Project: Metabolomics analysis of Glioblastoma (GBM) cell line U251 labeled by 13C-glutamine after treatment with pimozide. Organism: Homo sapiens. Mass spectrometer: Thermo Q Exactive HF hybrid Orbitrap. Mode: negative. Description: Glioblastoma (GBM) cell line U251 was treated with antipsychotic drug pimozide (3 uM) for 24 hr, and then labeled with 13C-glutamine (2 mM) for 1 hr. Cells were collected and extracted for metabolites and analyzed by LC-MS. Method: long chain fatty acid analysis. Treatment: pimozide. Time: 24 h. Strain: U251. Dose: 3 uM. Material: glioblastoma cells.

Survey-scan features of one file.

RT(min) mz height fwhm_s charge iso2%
12.65 436.253 6.2e4 3 - -
12.65 356.281 6.7e4 3 - -
12.65 701.249 1.4e5 9 - -
12.66 492.346 7.4e4 1 - -
12.66 498.289 5.8e4 1 - -
12.66 372.161 9.9e4 2 - -
12.66 697.247 5.6e4 1 - -
12.66 682.329 2.0e5 17 - -
12.66 615.319 9.7e4 14 - -
12.66 603.333 9.5e4 10 - -
12.66 410.291 8.0e4 3 - -
12.66 225.186 5.9e4 3 - -
12.66 563.380 3.0e5 6 1 8
12.66 494.324 1.3e5 3 1 -
12.67 597.306 3.0e5 16 - -
12.67 468.207 8.6e4 3 - -
12.67 415.324 1.6e5 3 1 -
12.68 188.998 5.9e4 1 - -
12.68 235.002 7.8e4 21 - -
12.69 403.308 1.0e5 3 - -
12.69 252.993 6.4e4 14 - -
12.69 417.322 8.5e4 3 - -
12.69 431.302 7.5e4 3 - -
12.69 216.854 6.9e4 12 - -
12.70 329.141 7.0e4 3 - -
12.70 283.228 6.9e4 3 - -
12.70 445.317 5.7e4 3 - -
12.70 506.325 3.5e5 3 1 -
12.70 321.244 1.1e5 4 - -
12.70 375.275 5.9e4 2 - -
12.71 668.312 1.8e5 17 - -
12.71 556.304 8.9e4 6 1 -
12.71 579.390 1.6e5 3 - -
12.72 614.271 6.1e4 10 - -
12.72 582.378 3.2e5 5 1 -
12.72 652.421 1.1e5 7 1 -
12.72 597.397 6.7e4 6 - -
12.72 628.285 6.0e4 12 - -
12.72 588.330 6.0e4 5 - -
12.73 692.418 8.2e4 5 1 -
12.73 666.435 6.8e4 6 - -
12.73 680.417 6.5e4 6 - -
12.73 509.349 6.2e4 2 - -
12.73 503.374 2.8e5 3 1 -
12.73 489.358 2.1e5 3 - -
12.74 349.012 7.1e4 17 - -
12.74 374.263 5.8e4 3 - -
12.74 490.361 6.9e4 3 - -
12.74 539.319 1.4e5 15 - -
12.76 550.316 3.1e5 12 - -
12.76 628.420 2.7e5 3 1 -
12.76 642.437 1.6e5 3 1 -
12.76 595.382 3.0e5 4 - -
12.76 219.176 6.1e4 5 - -
12.76 551.319 9.0e4 11 - -
12.78 532.342 6.3e4 3 - -
12.78 407.263 5.7e4 2 - -
12.79 435.211 1.7e5 5 - -
12.79 295.228 1.5e5 4 1 -
12.79 312.254 3.2e5 3 - -
12.79 433.318 1.9e5 4 - -
12.79 637.337 6.6e4 8 - -
12.79 227.202 2.8e5 4 - -
12.79 690.443 6.2e4 4 - -
12.80 319.228 3.5e5 3 1 -
12.80 447.333 1.5e5 3 1 -
12.80 749.320 7.9e4 16 - -
12.80 478.330 3.0e5 3 1 -
12.80 431.301 5.7e4 4 - -
12.81 598.314 2.0e5 10 - -
12.81 269.212 1.0e5 5 - -
12.81 323.259 1.0e5 3 - -
12.81 375.266 6.4e4 2 - -
12.81 398.328 2.1e5 5 1 -
12.81 305.213 1.3e5 3 1 -
12.81 747.433 8.7e4 3 1 -
12.82 412.344 1.5e5 5 1 -
12.82 389.282 9.9e4 3 - -
12.82 733.416 7.8e4 2 1 -
12.82 634.410 5.6e4 2 - -
12.82 388.279 1.7e5 3 - -
12.82 374.263 1.5e5 3 - -
12.83 348.186 9.3e4 4 - -
12.84 620.397 7.9e4 3 1 -
12.84 282.944 6.1e4 4 - -
12.84 301.182 9.3e4 3 - -
12.84 274.996 6.1e4 62 - -
12.85 257.222 1.9e5 3 1 -
12.85 503.374 3.8e5 3 1 13
12.85 358.973 1.8e5 10 1 -
12.85 372.989 1.5e5 11 - -
12.85 333.205 1.2e5 3 1 -
12.85 429.286 8.5e4 3 - -
12.85 259.229 6.5e4 3 - -
12.85 380.130 5.8e4 3 - -
12.85 319.190 1.9e5 3 1 -
12.85 356.976 1.3e5 10 - -
12.85 370.992 1.0e5 12 - -
12.85 374.986 1.0e5 12 - -
12.85 494.325 1.9e5 3 1 -
12.85 297.208 1.4e5 3 - -
12.86 360.971 1.2e5 11 - -
12.86 505.143 6.0e4 2 - -
12.87 435.334 2.5e5 3 1 -
12.87 407.263 1.2e5 7 - -
12.87 421.318 2.8e5 3 1 -
12.88 300.161 1.3e5 4 - -
12.88 560.305 8.3e4 10 - -
12.88 412.246 9.0e4 5 - -
12.89 467.339 5.8e4 3 - -
12.89 339.217 7.2e4 2 - -
12.89 559.305 2.4e5 8 - -
12.89 580.400 8.9e4 4 1 -
12.90 354.151 7.2e4 3 - -
12.90 325.275 6.7e4 9 - -
12.90 558.321 3.8e5 3 - -
12.90 633.042 5.5e4 5 - -
12.91 414.323 8.3e4 3 - -
12.91 428.339 6.1e4 3 - -
12.91 596.394 3.3e5 3 1 6
12.93 625.338 2.5e5 14 - -
12.93 492.345 1.9e5 3 1 -
12.94 646.373 7.9e4 3 1 -
12.94 477.359 8.9e4 4 1 -
12.94 239.202 1.5e5 7 1 -
12.94 491.374 7.2e4 3 1 -
12.94 375.254 1.9e5 3 1 -
12.95 418.296 6.1e4 3 - -
12.95 626.343 8.1e4 13 - -
12.96 301.218 7.8e4 3 - -
12.96 285.244 6.5e4 6 - -
12.96 429.286 1.4e5 3 1 -
12.97 341.270 1.4e5 3 - -
12.97 481.401 1.2e5 3 1 -
12.98 303.197 6.6e4 3 - -
12.98 269.212 1.5e5 5 1 -
12.98 490.331 2.3e5 6 1 -
13.00 648.341 1.4e5 3 - -
13.00 621.321 9.7e4 3 - -
13.00 706.432 9.3e4 11 - -
13.00 350.177 7.5e4 3 - -
13.00 419.301 6.6e4 3 - -
13.00 673.339 9.7e4 6 1 -
13.01 428.339 7.4e4 3 - -
13.02 414.323 1.1e5 4 - -
13.02 322.247 2.1e5 3 1 -
13.02 460.307 1.1e5 3 - -
13.02 228.205 1.0e5 4 - -
13.02 461.287 8.7e4 3 1 -
13.02 533.344 7.5e4 3 - -
13.03 447.275 1.4e5 3 - -
13.03 532.341 2.4e5 3 - -
13.03 435.311 7.2e4 3 1 -
13.04 556.343 9.9e4 3 - -
13.05 239.202 2.0e5 4 1 -
13.05 367.298 1.1e5 3 1 -
13.06 360.268 7.8e4 3 - -
13.07 399.276 1.4e5 6 1 -
13.07 411.324 8.2e4 3 - -
13.07 495.333 6.4e4 3 - -
13.08 413.291 1.1e5 6 1 -
13.08 275.202 9.3e4 4 - -
13.08 634.411 3.1e5 3 1 8
13.08 509.371 1.5e5 3 1 -
13.08 375.185 7.5e4 5 - -
13.08 523.388 9.3e4 2 - -
13.08 658.411 1.0e5 3 - -
13.09 392.934 2.0e5 15 1 -
13.09 644.395 1.8e5 3 - -
13.10 510.320 3.5e5 10 1 7
13.10 455.269 2.0e5 7 1 -
13.10 394.931 1.7e5 14 1 43
13.10 346.929 1.3e5 16 - -
13.10 433.318 9.0e4 3 1 -
13.10 344.932 6.7e4 16 - -
13.10 437.292 2.7e5 3 - -
13.10 596.298 1.9e5 8 - -
13.10 295.228 1.2e5 5 1 -
13.10 301.218 1.2e5 3 1 -
13.10 390.937 1.1e5 14 - -
13.10 424.279 1.0e5 3 1 -
13.10 645.398 7.0e4 3 - -
13.10 419.302 8.2e4 2 - -
13.10 438.296 7.4e4 3 - -
13.11 219.176 1.7e5 5 - -
13.12 296.260 1.8e5 3 1 -
13.12 389.267 1.0e5 3 1 -
13.13 362.246 9.7e4 3 - -
13.13 459.333 6.7e4 4 - -
13.13 387.296 1.1e5 4 1 -
13.14 255.197 1.7e5 4 - -
13.15 537.312 7.7e4 7 - -
13.15 403.282 7.1e4 3 - -
13.15 400.307 2.0e5 3 1 -
13.15 637.337 1.4e5 5 - -
13.15 360.268 6.9e4 3 - -
13.15 532.341 2.3e5 3 1 -
13.15 285.244 2.0e5 3 1 -
13.15 389.148 7.4e4 3 - -
13.15 376.263 7.2e4 3 - -
13.15 578.346 6.7e4 9 - -
13.15 544.277 6.6e4 3 - -
13.15 569.022 5.6e4 4 - -
13.15 273.207 3.0e5 3 1 -
13.15 545.275 2.6e5 3 - -
13.15 478.331 1.8e5 3 1 -
13.15 327.127 1.7e5 3 1 -
13.15 477.393 1.4e5 2 1 -
13.15 196.026 1.3e5 6 - -
13.15 348.926 1.2e5 16 - -
13.15 403.163 8.9e4 3 - -
13.15 437.245 8.8e4 2 - -
13.15 435.253 7.3e4 42 - -
13.15 431.316 6.8e4 4 - -
13.15 710.455 5.9e4 6 - -
13.16 447.275 3.8e5 3 1 -
13.16 391.208 8.7e4 2 - -
13.16 629.480 6.3e4 2 1 -
13.16 501.269 5.7e4 2 - -
13.16 455.411 3.5e5 2 1 14
13.16 461.291 3.1e5 3 1 -
13.16 425.327 1.8e5 4 1 -
13.16 233.222 1.5e5 3 - -
13.16 377.193 1.1e5 3 - -
13.16 223.020 8.9e4 17 - -
13.16 245.103 6.4e4 6 - -
13.16 356.130 1.0e5 4 - -
13.16 455.312 6.2e4 3 - -
13.16 323.187 6.2e4 5 - -
13.17 709.451 1.6e5 8 - -
13.17 418.296 6.6e4 3 - -
13.19 414.323 2.7e5 3 1 -
13.19 479.411 1.0e5 2 1 -
13.19 696.439 8.0e4 15 - -
13.19 438.269 5.6e4 4 - -
13.19 490.330 8.9e4 4 1 -
13.19 520.341 6.6e4 3 - -
13.19 428.338 1.8e5 3 1 -
13.19 396.313 1.2e5 3 - -
13.19 410.328 8.2e4 3 - -
13.19 419.302 6.0e4 3 - -
13.20 469.030 5.9e4 14 - -
13.20 401.193 1.1e5 3 - -
13.20 334.208 9.7e4 3 - -
13.20 556.305 1.1e5 5 - -
13.20 336.180 7.4e4 3 - -
13.21 297.207 3.8e5 3 1 -
13.21 525.392 1.4e5 3 1 -
13.21 207.007 5.6e4 27 - -
13.21 547.308 1.3e5 6 - -
13.21 514.386 6.2e4 3 - -
13.21 255.215 1.2e5 3 - -
13.21 387.176 6.0e4 3 - -
13.21 351.127 7.2e4 3 - -
13.22 380.130 6.7e4 4 - -
13.23 552.321 7.8e4 9 - -
13.23 283.228 1.7e5 3 - -
13.24 608.394 3.4e5 3 1 11
13.24 622.410 1.9e5 3 1 -
13.24 424.279 1.8e5 3 - -
13.24 401.290 9.3e4 3 - -
13.24 579.376 8.2e4 3 - -
13.24 447.369 7.0e4 3 - -
13.24 629.480 6.0e4 2 - -
13.24 406.296 5.6e4 2 - -
13.24 572.298 1.1e5 9 1 -
13.24 397.334 9.2e4 4 1 -
13.24 433.354 8.3e4 3 1 -
13.24 749.263 6.3e4 5 - -
13.24 387.276 9.8e4 4 1 -
13.24 652.346 8.4e4 6 - -
13.24 420.276 6.5e4 3 - -
13.24 565.361 9.0e4 2 1 -
13.26 717.325 1.5e5 5 - -
13.26 414.295 6.4e4 8 - -
13.26 731.341 1.6e5 6 1 -
13.26 499.294 1.1e5 6 - -
13.26 399.276 3.0e5 8 1 -
13.28 413.291 2.6e5 8 - -
13.28 369.302 1.7e5 4 - -
13.29 356.263 1.1e5 11 - -
13.29 713.355 9.6e4 7 - -
13.29 248.080 5.9e4 28 - -
13.29 511.359 1.4e5 2 1 -
13.29 353.217 1.7e5 16 1 -
13.29 508.341 7.3e4 3 - -
13.30 277.217 2.0e5 4 1 -
13.30 481.354 8.3e4 3 - -
13.31 670.410 2.6e5 3 1 -
13.31 490.294 6.6e4 9 - -
13.31 684.427 1.4e5 3 1 -
13.31 239.202 1.8e5 4 1 -
13.31 637.338 1.1e5 6 - -
13.32 522.392 8.9e4 3 1 -
13.33 508.378 1.5e5 3 1 -
13.35 241.218 3.4e5 6 1 -
13.35 596.394 2.8e5 3 1 7
13.35 610.411 1.5e5 3 1 -
13.35 478.331 2.8e5 3 1 -
13.35 339.273 6.9e4 3 - -
13.36 234.011 3.2e5 3 1 -
13.36 570.265 1.9e5 3 1 -
13.36 567.291 1.9e5 3 1 13
13.36 543.246 1.5e5 3 - -
13.36 285.207 1.0e5 4 1 -
13.36 597.303 9.5e4 4 1 -
13.37 621.263 1.2e5 3 - -
13.37 625.209 9.1e4 3 - -
13.37 646.411 1.0e5 3 1 -
13.37 545.242 5.9e4 3 - -
13.38 375.239 8.4e4 3 - -
13.38 660.427 6.6e4 3 1 -
13.38 543.319 5.9e4 5 1 -
13.38 566.384 7.3e4 3 1 -
13.39 343.157 3.8e5 3 1 -
13.40 680.457 7.4e4 7 1 -
13.40 443.301 6.2e4 3 - -
13.41 511.359 5.8e4 2 - -
13.42 342.199 7.1e4 8 - -
13.43 449.292 1.7e5 3 1 -
13.43 735.467 1.3e5 15 - -
13.43 401.291 1.3e5 3 - -
13.43 632.395 8.1e4 14 - -
13.43 408.191 7.8e4 8 - -
13.44 341.197 3.0e5 8 - -
13.44 387.276 1.4e5 3 1 -
13.44 463.308 1.3e5 3 1 -
13.44 722.455 8.0e4 14 - -
13.44 511.304 1.7e5 6 1 13
13.44 255.233 1.6e5 20 - -
13.44 489.192 6.7e4 9 1 -
13.45 734.463 3.4e5 14 - -
13.45 407.188 3.3e5 9 - -
13.45 421.203 1.9e5 9 - -
13.45 413.291 3.3e5 3 1 7
13.45 439.126 8.4e4 9 - -
13.47 323.259 9.3e4 3 1 -
13.47 278.221 3.0e5 4 1 -
13.47 391.250 1.1e5 3 1 -
13.47 405.265 7.5e4 4 1 -
13.49 420.312 8.9e4 3 - -
13.49 417.147 5.8e4 7 - -
13.49 557.335 1.1e5 3 1 -
13.50 692.455 1.6e5 3 1 -
13.51 313.239 5.9e4 4 - -
13.51 387.157 3.2e5 9 1 -
13.51 199.135 9.3e4 4 - -
13.51 395.311 7.3e4 3 - -
13.52 372.276 2.3e5 3 1 14
13.52 393.305 1.8e5 3 - -
13.52 365.249 2.2e5 3 1 36
13.52 381.296 9.2e4 3 - -
13.52 379.289 2.2e5 3 1 -
13.54 431.340 5.7e4 3 - -
13.55 558.358 1.3e5 3 1 -
13.55 185.119 5.7e4 5 - -
13.56 327.291 6.5e4 4 - -
13.58 450.297 6.9e4 3 - -
13.58 443.302 5.9e4 7 1 -
13.58 464.311 5.5e4 3 - -
13.59 449.294 2.4e5 3 - -
13.59 463.307 1.8e5 3 - -
13.61 660.426 3.6e5 3 1 -
13.61 534.356 1.2e5 3 1 -
13.61 399.276 8.0e4 4 1 -
13.61 413.291 7.2e4 4 - -
13.61 371.281 5.5e4 4 - -
13.62 417.147 6.2e4 4 - -
13.62 680.455 5.9e4 7 1 -
13.62 281.231 9.0e4 3 - -
13.62 613.338 8.3e4 5 1 -
13.63 372.989 3.5e5 16 1 71
13.63 187.098 3.3e5 3 - -
13.63 678.399 1.3e5 3 1 -
13.63 370.992 2.3e5 18 1 -
13.63 389.003 1.7e5 20 - -
13.63 385.009 1.7e5 18 1 -
13.63 349.276 1.5e5 3 - -
13.63 264.161 1.4e5 3 1 -
13.63 326.986 9.4e4 20 - -
13.63 376.983 9.3e4 18 - -
13.63 664.383 8.4e4 3 - -
13.64 345.206 8.1e4 3 - -
13.64 319.228 6.2e4 3 - -
13.64 372.161 5.9e4 3 - -
13.64 391.000 9.7e4 84 - -
13.64 387.005 2.1e5 18 - -
13.64 598.400 1.4e5 3 - -
13.64 439.307 1.2e5 3 - -
13.64 480.339 6.4e4 3 - -
13.64 586.364 6.4e4 3 - -
13.64 593.395 7.7e4 3 - -
13.65 515.335 1.3e5 3 - -
13.65 412.308 9.2e4 3 - -
13.65 668.323 8.5e4 3 1 -
13.65 533.259 6.4e4 3 1 -
13.65 501.319 2.1e5 3 1 -
13.65 479.335 1.9e5 2 - -
13.65 576.331 7.3e4 9 1 -
13.65 324.989 6.2e4 21 - -
